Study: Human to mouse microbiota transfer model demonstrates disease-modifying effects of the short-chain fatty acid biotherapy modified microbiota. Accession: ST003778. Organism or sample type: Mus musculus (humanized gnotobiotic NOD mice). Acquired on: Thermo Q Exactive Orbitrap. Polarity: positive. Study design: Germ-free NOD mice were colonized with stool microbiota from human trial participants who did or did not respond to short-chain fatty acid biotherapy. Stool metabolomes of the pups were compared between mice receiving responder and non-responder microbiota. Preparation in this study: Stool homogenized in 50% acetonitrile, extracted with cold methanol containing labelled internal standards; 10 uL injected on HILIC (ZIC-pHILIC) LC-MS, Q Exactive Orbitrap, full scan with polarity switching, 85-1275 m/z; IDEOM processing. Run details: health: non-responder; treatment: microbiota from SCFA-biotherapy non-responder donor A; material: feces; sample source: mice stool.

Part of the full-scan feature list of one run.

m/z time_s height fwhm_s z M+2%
317.2112 214 1.5e6 72 - -
425.3426 214 1.4e6 66 - -
349.2379 214 1.4e6 26 - -
461.2491 214 1.3e6 19 - -
476.3412 214 1.3e6 46 - -
149.1329 214 1.2e6 68 - -
116.0713 214 1.1e6 65 - -
86.0944 214 1.1e6 50 - -
325.2178 214 1.0e6 38 - -
165.1279 214 9.9e5 43 - -
275.2011 215 2.4e6 57 - -
283.2830 215 2.2e6 74 - -
179.1436 215 1.3e6 54 - -
259.1911 215 1.1e6 71 - -
546.3398 216 2.3e6 20 - -
256.2641 216 2.0e6 69 - -
269.2118 216 1.7e6 27 - -
298.2739 216 1.5e6 28 - -
365.2692 216 1.1e6 27 - -
504.3316 216 1.0e6 28 - -
328.2499 217 4.3e6 19 - -
695.3078 217 3.4e6 62 - -
280.2634 217 2.1e6 70 - -
538.2907 217 1.7e6 45 1 -
243.2112 217 1.4e6 14 - -
599.3435 217 1.3e6 20 - -
267.1961 217 1.2e6 46 - -
95.0859 217 1.2e6 33 - -
583.3147 217 1.1e6 7 - -
584.3234 217 1.1e6 11 - -
183.1385 217 9.8e5 39 - -
510.2715 218 2.0e6 17 - -
361.2382 218 1.8e6 63 - -
515.2938 218 1.5e6 23 - -
501.3078 218 1.5e6 22 - -
237.1854 218 1.2e6 40 - -
351.2312 218 1.2e6 20 - -
277.1814 218 1.1e6 28 - -
543.2822 219 3.2e6 30 1 -
680.5195 219 1.8e6 12 - -
394.2603 219 1.7e6 39 - -
326.3060 219 1.6e6 56 - -
660.5063 219 1.4e6 20 - -
334.2958 219 1.4e6 26 - -
556.3854 219 9.9e5 32 - -
460.2448 220 3.9e6 25 - -
109.1013 220 2.0e6 54 - -
488.2419 220 1.8e6 20 - -
309.2796 220 1.5e6 66 - -
297.2075 220 1.1e6 12 - -
513.2723 220 1.0e6 5 - -
879.3822 220 9.9e5 27 - -
337.2373 221 2.7e6 50 - -
492.2983 221 2.2e6 21 - -
223.0971 221 1.1e6 37 - -
247.2273 221 1.0e6 23 - -
150.0271 221 1.0e6 71 - -
502.3531 222 3.7e6 29 1 -
367.2482 222 1.5e6 35 - -
249.1854 222 1.1e6 67 - -
86.0971 222 9.8e5 38 - -
236.1135 223 4.4e6 15 - -
321.2430 223 1.9e6 73 - -
402.2861 223 1.7e6 21 - -
527.2867 223 1.4e6 32 - -
155.1071 223 1.3e6 75 - -
295.1916 223 1.2e6 30 - -
159.0656 223 1.1e6 15 - -
322.2747 223 1.1e6 61 - -
561.3662 223 9.5e5 33 - -
514.2921 223 3.8e6 24 - -
404.3029 223 3.3e6 32 - -
376.2597 223 3.0e6 31 - -
300.2901 223 2.8e6 53 - -
555.2819 223 2.7e6 20 - -
473.3272 223 1.6e6 67 - -
526.3762 223 1.4e6 27 - -
492.3346 223 1.2e6 32 - -
262.2252 223 1.2e6 29 - -
221.1542 223 1.1e6 52 - -
209.1543 223 1.0e6 77 - -
702.4079 224 2.6e6 28 1 -
547.3502 224 1.9e6 33 1 -
602.3122 224 1.5e6 37 - -
223.1699 224 1.3e6 50 - -
177.0553 224 1.3e6 59 - -
507.3314 224 1.0e6 5 - -
123.1171 225 1.7e6 24 - -
514.3750 225 1.5e6 23 1 -
161.1329 225 1.1e6 29 - -
615.3411 225 1.0e6 38 - -
551.3076 225 1.0e6 21 - -
509.2920 225 9.8e5 36 - -
369.2639 226 4.1e6 61 - -
205.0865 226 3.2e6 64 - -
287.2224 226 2.9e6 28 - -
557.2971 226 2.5e6 28 1 -
506.3501 226 1.1e6 24 - -
471.3109 226 1.1e6 38 - -
371.2791 227 2.6e6 48 - -
317.2692 227 2.6e6 15 - -
308.2226 227 1.5e6 20 - -
498.2838 227 1.4e6 32 1 -
326.2332 228 3.9e6 15 - -
433.2412 228 2.6e6 40 - -
307.1908 228 1.9e6 32 - -
462.2248 228 1.4e6 33 - -
530.2869 228 1.0e6 30 - -
264.2539 228 1.0e6 26 - -
553.3384 228 1.0e6 46 - -
530.3708 228 1.0e6 35 - -
462.2603 229 4.1e6 23 - -
323.2588 229 2.7e6 67 - -
633.3529 229 2.1e6 46 - -
396.2750 229 1.9e6 42 - -
511.2563 229 1.3e6 21 - -
648.5152 229 1.1e6 34 - -
325.2008 229 9.6e5 9 - -
319.1909 230 3.4e6 19 - -
476.2397 230 1.8e6 18 - -
550.3411 230 1.6e6 21 - -
518.3494 230 1.2e6 21 - -
436.2723 230 1.1e6 33 - -
508.3308 230 9.5e5 37 - -
158.1544 231 2.6e6 26 - -
378.2376 231 1.7e6 27 - -
265.1806 231 1.5e6 28 - -
257.1754 231 1.1e6 21 - -
489.3102 232 4.7e6 29 - -
541.2668 232 4.4e6 22 1 -
647.5102 232 2.2e6 37 - -
265.2169 232 1.0e6 31 - -
587.3058 232 1.7e6 38 - -
283.2274 232 9.9e5 44 - -
390.3219 233 1.4e6 62 - -
484.2680 234 2.7e6 27 - -
228.1963 234 2.1e6 37 - -
811.4850 234 1.6e6 62 - -
268.2276 234 1.3e6 31 - -
358.2703 234 1.2e6 46 - -
135.1172 234 1.1e6 52 - -
504.3700 235 2.0e6 56 - -
343.2845 235 1.6e6 34 - -
558.4016 235 1.0e6 29 - -
293.2847 236 1.0e6 42 - -
287.1984 236 1.0e6 23 - -
561.2925 237 2.8e6 24 1 -
525.2724 237 2.4e6 22 - -
289.2937 237 1.6e6 46 - -
286.2748 237 1.5e6 26 - -
438.2975 237 1.3e6 41 - -
410.2279 237 1.0e6 9 - -
507.2838 237 1.0e6 12 - -
506.3503 237 9.7e5 10 - -
392.2189 238 4.1e6 17 - -
426.2482 238 2.0e6 14 - -
443.3183 238 1.6e6 61 - -
133.0863 238 1.2e6 12 - -
461.3285 238 1.0e6 43 - -
151.0970 239 2.7e6 12 - -
480.3105 239 1.8e6 40 - -
325.2743 240 2.1e6 71 - -
195.1387 240 1.8e6 60 - -
173.1178 240 1.5e6 58 - -
487.3427 240 1.4e6 55 - -
414.2859 240 1.2e6 63 - -
426.2028 240 1.2e6 18 - -
487.2558 240 1.0e6 14 - -
363.1957 241 4.4e6 25 - -
271.2275 241 2.7e6 19 - -
233.1323 241 1.6e6 31 - -
217.1076 241 1.5e6 23 - -
503.2876 241 1.5e6 28 - -
331.2480 241 1.3e6 51 - -
469.2949 241 1.0e6 9 - -
353.2324 242 2.2e6 43 - -
341.2109 242 1.5e6 71 - -
119.0859 242 1.1e6 68 - -
251.1859 242 9.9e5 14 - -
466.3232 242 9.7e5 27 - -
522.3551 242 4.9e6 55 1 -
534.2997 242 3.1e6 33 - -
289.2379 242 2.2e6 16 - -
264.1812 242 1.7e6 24 - -
520.3699 243 2.2e6 19 - -
253.2168 243 2.0e6 16 - -
397.1793 243 1.5e6 28 - -
388.2706 243 1.3e6 24 - -
121.1015 243 1.2e6 8 - -
511.3634 243 1.2e6 39 - -
680.4748 243 1.1e6 9 - -
487.3074 243 1.0e6 9 - -
492.3338 243 9.8e5 8 - -
374.2302 244 2.7e6 33 - -
370.1660 244 1.0e6 19 - -
407.2800 244 1.0e6 33 - -
345.1839 244 9.7e5 14 - -
163.1333 245 2.6e6 19 - -
357.2641 245 2.0e6 47 - -
478.2555 245 2.0e6 19 - -
213.1492 245 1.9e6 41 - -
352.2237 245 1.6e6 14 - -
355.2486 245 1.5e6 58 - -
334.2677 245 1.4e6 35 - -
459.3124 245 1.2e6 75 - -
464.3119 245 1.1e6 27 - -
353.2090 245 1.0e6 18 - -
295.1913 245 9.8e5 16 - -
442.3776 246 3.2e6 69 - -
269.1754 246 2.0e6 62 - -
359.2794 246 1.8e6 53 - -
304.2853 246 1.5e6 47 - -
414.2594 246 1.1e6 38 - -
309.1813 246 9.7e5 15 - -
237.1490 246 9.6e5 45 - -
476.2723 246 9.5e5 48 - -
229.1441 247 5.0e6 45 - -
525.3767 247 2.9e6 52 - -
478.2927 247 2.4e6 48 - -
344.2569 247 1.6e6 20 - -
573.2939 247 1.4e6 52 - -
446.2287 247 1.1e6 15 - -
424.2806 247 1.0e6 21 - -
235.1698 247 1.0e6 63 - -
515.2911 247 9.4e5 14 - -
316.3215 248 2.6e6 55 - -
456.2990 248 1.5e6 34 - -
651.3613 249 2.3e6 36 - -
341.2691 249 2.2e6 56 - -
335.2219 249 1.9e6 62 - -
507.3698 249 1.2e6 14 - -
273.1836 249 1.0e6 48 - -
389.2707 249 9.5e5 5 - -
492.2349 250 2.8e6 40 - -
359.2222 250 2.4e6 71 - -
394.2277 250 1.7e6 51 - -
484.3295 250 1.2e6 26 - -
387.2743 250 1.1e6 13 - -
526.3771 250 1.0e6 26 - -
346.2593 251 3.6e6 42 1 -
339.2536 251 3.1e6 68 - -
423.3622 251 2.3e6 77 - -
575.3085 251 1.3e6 38 - -
452.2753 251 1.2e6 16 - -
291.2690 251 9.6e5 41 - -
307.2638 251 2.3e6 58 - -
455.3514 251 1.6e6 50 - -
379.2467 251 1.2e6 40 - -
133.1015 251 9.8e5 28 - -
244.1913 252 2.5e6 14 - -
599.3727 252 1.9e6 29 - -
567.3194 252 1.6e6 42 - -
427.2656 252 1.6e6 31 - -
418.2805 252 1.5e6 69 - -
652.3645 252 1.3e6 33 - -
829.5146 252 1.2e6 51 - -
482.3282 253 4.8e6 49 - -
313.1769 253 1.5e6 43 - -
378.2031 253 1.2e6 14 - -
289.2536 253 1.2e6 67 - -
457.3687 254 4.3e6 55 - -
385.2130 254 2.6e6 31 - -
423.3152 254 2.3e6 19 - -
118.0653 254 1.2e6 80 - -
510.3511 254 1.2e6 44 - -
373.2588 254 1.1e6 33 - -
455.2968 255 4.2e6 43 - -
395.2434 255 1.9e6 62 - -
505.2674 255 1.4e6 41 - -
226.1807 255 1.3e6 23 - -
358.2973 255 1.1e6 30 - -
386.1611 255 1.0e6 24 - -
412.3062 255 9.7e5 29 - -
464.2416 255 9.5e5 39 - -
553.2963 256 3.4e6 32 - -
521.3405 256 2.3e6 48 - -
483.3326 256 1.8e6 44 - -
315.1949 256 1.2e6 44 - -
272.2590 256 1.1e6 39 - -
559.3122 256 1.0e6 40 - -
476.3062 256 1.0e6 30 - -
441.2027 257 3.8e6 41 - -
484.3302 257 1.1e6 12 - -
330.2396 258 1.8e6 28 - -
498.3460 258 1.6e6 42 - -
416.1713 258 1.2e6 40 - -
308.2227 258 9.5e5 16 - -
533.3348 259 2.7e6 9 - -
473.3631 259 1.5e6 62 - -
452.2741 259 1.1e6 20 - -
475.3041 259 1.0e6 27 - -
828.5114 260 2.1e6 55 - -
591.3157 260 1.6e6 28 - -
503.3366 260 1.5e6 43 - -
594.3378 260 2.8e6 31 - -
344.2805 260 1.5e6 31 - -
485.3272 260 1.5e6 68 - -
448.2925 260 1.2e6 28 - -
533.3309 261 3.2e6 29 - -
376.2235 261 2.1e6 35 - -
361.2952 261 2.0e6 42 - -
458.3722 261 1.5e6 45 - -
459.3832 261 1.5e6 61 - -
360.1426 261 1.2e6 25 - -
180.1024 262 2.3e6 25 - -
680.5186 262 2.1e6 26 - -
305.1873 263 4.0e6 23 1 -
360.2138 263 1.8e6 22 - -
429.2694 263 1.6e6 32 - -
555.3126 263 1.6e6 40 1 -
413.1737 263 1.4e6 31 - -
625.4512 264 3.2e6 42 - -
412.2704 264 2.9e6 56 - -
410.2904 264 2.4e6 33 - -
370.2599 264 1.2e6 74 - -
344.2583 264 1.2e6 18 - -
368.2804 264 1.2e6 39 - -
559.3144 264 1.1e6 6 - -
368.2186 264 1.0e6 23 - -
431.2856 264 1.0e6 8 - -
494.3515 265 1.4e6 74 - -
303.1713 266 1.7e6 13 - -
521.2990 266 1.2e6 33 - -
411.1930 267 1.0e6 28 - -
371.2426 267 1.0e6 52 - -
294.2154 267 9.5e5 7 - -
339.1933 268 1.6e6 60 - -
519.2824 268 1.5e6 36 - -
324.2178 268 1.4e6 50 - -
445.2996 268 1.4e6 20 - -
442.3517 268 1.2e6 34 - -
299.1614 268 1.1e6 62 - -
309.1603 268 1.1e6 33 - -
394.1987 268 9.7e5 38 - -
426.2608 269 3.3e6 36 - -
437.3031 269 1.8e6 29 - -
342.2400 269 1.2e6 14 - -
458.3435 269 1.2e6 22 - -
554.2977 269 1.1e6 33 - -
357.2063 270 1.6e6 72 - -
425.3069 270 1.5e6 58 - -
388.2709 270 1.4e6 21 - -
407.2054 270 1.4e6 51 - -
550.2930 270 1.1e6 46 - -
408.2764 270 9.7e5 15 - -
440.3617 270 1.2e6 54 - -
457.3356 272 4.3e6 27 - -
377.2326 272 2.2e6 40 - -
442.2450 272 1.9e6 62 - -
410.2547 272 1.8e6 60 - -
384.2758 272 1.1e6 20 - -
466.3216 272 9.7e5 16 - -
439.3577 273 3.2e6 50 - -
442.2821 273 2.8e6 42 - -
471.3469 273 2.4e6 35 - -
253.0715 273 2.0e6 7 - -
377.2903 273 1.8e6 25 - -
416.2472 273 1.7e6 23 - -
450.2882 273 1.2e6 10 - -
407.2807 273 1.2e6 15 - -
379.3057 274 1.2e6 17 - -
943.5248 274 1.2e6 14 - -
561.3293 274 1.1e6 26 - -
430.3169 275 3.0e6 14 - -
375.2161 275 2.8e6 39 - -
375.2746 275 1.8e6 47 - -
343.2846 275 1.2e6 8 - -
408.2395 275 1.2e6 62 - -
393.2278 276 2.7e6 50 - -
449.2852 276 1.3e6 16 - -
325.1545 277 1.7e6 13 - -
404.1717 277 1.2e6 15 - -
390.1553 277 1.2e6 25 - -
442.2038 277 1.2e6 39 - -
442.3154 277 1.1e6 21 - -
444.2951 278 2.9e6 22 - -
418.2609 278 1.6e6 18 - -
414.1552 278 1.5e6 20 - -
431.3181 278 1.2e6 26 - -
434.1820 278 1.2e6 12 - -
440.2305 278 1.0e6 19 - -
272.1136 279 1.9e6 6 - -
352.1760 279 1.9e6 7 - -
430.2810 279 1.8e6 42 - -
432.1662 279 1.6e6 11 - -
378.1554 279 1.3e6 16 - -
366.1555 279 9.7e5 19 - -
426.2913 279 1.3e6 7 - -
394.1510 279 1.2e6 9 - -
414.3222 279 9.6e5 24 - -
428.3011 280 4.4e6 10 1 -
448.2819 280 3.6e6 17 - -
402.2857 280 3.2e6 7 - -
444.2615 280 2.9e6 27 - -
386.2540 280 2.2e6 36 1 -
398.2553 280 1.1e6 7 - -
195.1233 280 9.9e5 19 - -
446.2758 281 3.8e6 7 1 -
545.2928 281 3.5e6 5 - -
411.2379 281 3.2e6 33 - -
